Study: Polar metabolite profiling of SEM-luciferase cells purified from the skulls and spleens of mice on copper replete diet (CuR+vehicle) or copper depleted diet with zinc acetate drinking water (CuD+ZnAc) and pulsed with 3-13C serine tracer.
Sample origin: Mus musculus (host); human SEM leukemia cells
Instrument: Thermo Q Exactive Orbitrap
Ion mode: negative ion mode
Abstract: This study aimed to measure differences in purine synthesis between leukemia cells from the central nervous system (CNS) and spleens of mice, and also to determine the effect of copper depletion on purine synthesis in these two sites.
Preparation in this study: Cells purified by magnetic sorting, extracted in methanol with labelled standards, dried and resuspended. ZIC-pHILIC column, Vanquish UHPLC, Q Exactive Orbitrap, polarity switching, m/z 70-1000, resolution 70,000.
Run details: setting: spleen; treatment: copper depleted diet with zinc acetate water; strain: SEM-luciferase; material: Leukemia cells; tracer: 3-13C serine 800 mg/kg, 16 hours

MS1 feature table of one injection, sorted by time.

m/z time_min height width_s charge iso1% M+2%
378.038 10.56 8.4e5 34 - - -
368.010 10.56 8.0e5 17 - - -
371.540 10.56 4.5e5 6 - - -
135.051 10.56 4.3e5 21 - - -
170.958 10.56 2.3e5 15 - - -
291.009 10.56 2.2e5 37 - - -
528.460 10.58 8.4e5 13 1 34 -
252.491 10.58 6.3e5 13 - - -
603.966 10.58 3.8e5 13 - - -
571.968 10.58 3.7e5 12 - - -
547.222 10.58 3.0e5 21 - - -
319.045 10.58 2.8e5 15 - - -
723.916 10.58 1.6e5 13 - - -
625.937 10.59 1.8e6 15 1 24 17
175.036 10.59 1.0e6 5 - - -
367.488 10.59 6.9e5 13 2 58 -
83.025 10.59 6.5e5 16 - - -
563.936 10.59 5.4e5 10 - - -
289.116 10.59 3.1e5 15 - - -
180.522 10.59 2.7e5 16 - - -
572.964 10.59 2.3e5 13 - - -
380.093 10.59 2.2e5 13 - - -
346.057 10.61 3.0e6 21 - - -
284.979 10.61 2.3e6 14 2 25 -
545.969 10.61 1.7e6 15 1 23 21
281.464 10.61 1.0e6 12 2 24 -
587.981 10.61 7.7e5 16 1 33 -
304.983 10.61 6.7e5 23 - - -
135.026 10.61 6.4e5 14 - - -
312.464 10.61 6.1e5 9 - - -
380.037 10.61 4.4e5 30 - - -
311.470 10.61 4.1e5 13 - - -
668.980 10.61 3.5e5 14 - - -
533.207 10.61 3.4e5 27 - - -
565.934 10.61 3.3e5 9 - - -
276.981 10.61 2.8e5 8 - - -
909.996 10.61 2.7e5 12 - - -
647.919 10.61 2.7e5 12 - - -
744.087 10.61 2.6e5 9 - - -
703.996 10.61 2.6e5 12 - - -
576.948 10.61 2.5e5 9 - - -
770.476 10.61 2.4e5 6 - - -
558.913 10.61 2.3e5 7 - - -
757.968 10.61 1.7e5 12 - - -
291.036 10.61 1.6e5 15 - - -
126.499 10.61 1.5e5 7 - - -
362.052 10.63 2.6e6 15 1 10 -
392.905 10.63 2.0e6 16 1 18 11
570.966 10.63 1.2e6 14 - - -
549.940 10.63 1.2e6 17 1 27 18
323.030 10.63 1.0e6 14 - - -
573.966 10.63 5.2e5 14 - - -
286.479 10.63 5.1e5 14 - - -
285.978 10.63 5.0e5 13 - - -
424.978 10.63 3.6e5 15 - - -
565.961 10.63 3.3e5 8 - - -
476.991 10.63 3.2e5 8 - - -
293.487 10.63 3.1e5 17 - - -
260.861 10.63 3.1e5 10 - - -
781.461 10.63 3.1e5 6 - - -
359.990 10.63 2.3e5 10 - - -
281.249 10.63 2.1e5 43 - - -
466.003 10.63 2.1e5 12 - - -
448.006 10.63 1.8e5 22 - - -
185.046 10.63 1.8e5 13 - - -
130.015 10.63 1.6e5 9 - - -
127.999 10.63 1.6e5 7 - - -
309.047 10.65 1.3e6 15 1 14 -
465.478 10.65 6.6e5 12 2 38 -
424.043 10.65 5.3e5 22 - - -
158.926 10.65 4.8e5 14 - - -
200.994 10.65 2.6e5 14 - - -
241.012 10.67 1.3e6 13 - - -
372.005 10.67 7.7e5 16 - - -
164.029 10.67 4.4e5 21 - - -
519.191 10.67 3.5e5 27 - - -
254.991 10.67 2.7e5 13 - - -
580.027 10.67 2.2e5 14 - - -
272.001 10.67 2.1e5 12 - - -
171.140 10.67 2.0e5 46 - - -
440.999 10.67 1.9e5 20 - - -
133.034 10.67 1.6e5 9 - - -
153.946 10.67 1.5e5 36 - - -
391.034 10.69 3.3e6 28 - - -
75.009 10.69 2.9e6 9 - - -
362.042 10.69 2.0e6 19 - - -
353.010 10.69 7.2e5 19 - - -
282.463 10.69 5.4e5 14 - - -
530.961 10.69 5.3e5 18 - - -
290.968 10.69 2.9e5 15 - - -
543.945 10.69 2.2e5 14 - - -
536.070 10.69 1.7e5 9 - - -
143.072 10.69 1.6e5 71 - - -
244.060 10.69 1.5e5 21 - - -
239.004 10.69 1.5e5 30 - - -
175.036 10.71 3.1e6 12 1 7 -
364.042 10.71 1.0e6 17 - - -
197.978 10.71 1.0e6 30 - - -
102.028 10.71 2.2e5 10 - - -
377.074 10.71 1.5e5 36 - - -
